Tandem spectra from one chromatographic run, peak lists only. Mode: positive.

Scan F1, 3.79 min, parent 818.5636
very strong (above 50% of base peak): 460.256, 818.567
medium (5-20%): 323.225, 755.565
weak (below 5%): 341.240, 397.257, 458.286, 459.289, 681.524, 756.573

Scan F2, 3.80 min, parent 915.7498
very strong (above 50% of base peak): 557.442
strong (20-50%): 378.289, 736.597
weak (below 5%): 557.952, 736.630

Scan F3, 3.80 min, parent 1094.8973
very strong (above 50% of base peak): 557.444
strong (20-50%): 378.290, 736.593
medium (5-20%): 376.343, 557.939, 915.749
weak (below 5%): 359.314, 360.317, 737.079, 737.106

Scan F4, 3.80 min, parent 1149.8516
very strong (above 50% of base peak): 791.546
medium (5-20%): 755.566, 1149.855
weak (below 5%): 323.224, 397.259, 415.269, 433.239, 663.528, 681.525

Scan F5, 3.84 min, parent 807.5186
very strong (above 50% of base peak): 448.214, 449.215, 771.548
strong (20-50%): 181.951, 184.073, 679.508, 790.539
medium (5-20%): 341.312, 381.303, 697.512

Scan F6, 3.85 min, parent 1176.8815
very strong (above 50% of base peak): 756.573, 818.565
strong (20-50%): 755.568
medium (5-20%): 460.258, 817.601, 1114.880, 1176.869
weak (below 5%): 415.271, 664.522, 682.538

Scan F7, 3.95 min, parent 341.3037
very strong (above 50% of base peak): 341.306
weak (below 5%): 57.072, 59.061, 99.116, 152.056, 152.065, 165.071, 229.038, 265.061, 278.904

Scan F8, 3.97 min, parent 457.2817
very strong (above 50% of base peak): 323.226, 457.284
medium (5-20%): 232.982, 314.986, 341.237, 397.264
weak (below 5%): 311.023, 396.991

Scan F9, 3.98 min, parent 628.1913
very strong (above 50% of base peak): 355.070, 371.099, 628.194
strong (20-50%): 223.063, 266.997, 445.120
medium (5-20%): 281.053, 341.021, 429.090, 611.161

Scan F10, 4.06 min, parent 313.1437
very strong (above 50% of base peak): 91.055, 149.023
strong (20-50%): 205.087, 313.146
medium (5-20%): 59.062, 118.085, 119.092, 239.068, 278.220, 296.205

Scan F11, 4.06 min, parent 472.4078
very strong (above 50% of base peak): 472.413
medium (5-20%): 59.062, 206.000, 338.183, 395.248, 411.965, 413.267, 454.280, 455.264
weak (below 5%): 356.216

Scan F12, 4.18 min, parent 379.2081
very strong (above 50% of base peak): 149.022, 214.953, 280.097
strong (20-50%): 149.031, 217.015, 256.961, 257.008, 258.944, 279.096, 318.999

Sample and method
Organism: Mus musculus
Strain: BL6 (C57BL/6J)
Method: QTOF positive mode
Genotype: wild type
Time: 36 weeks of age
Material: sciatic nerve
Treatment: high-fat diet (54% kcal lard)
Data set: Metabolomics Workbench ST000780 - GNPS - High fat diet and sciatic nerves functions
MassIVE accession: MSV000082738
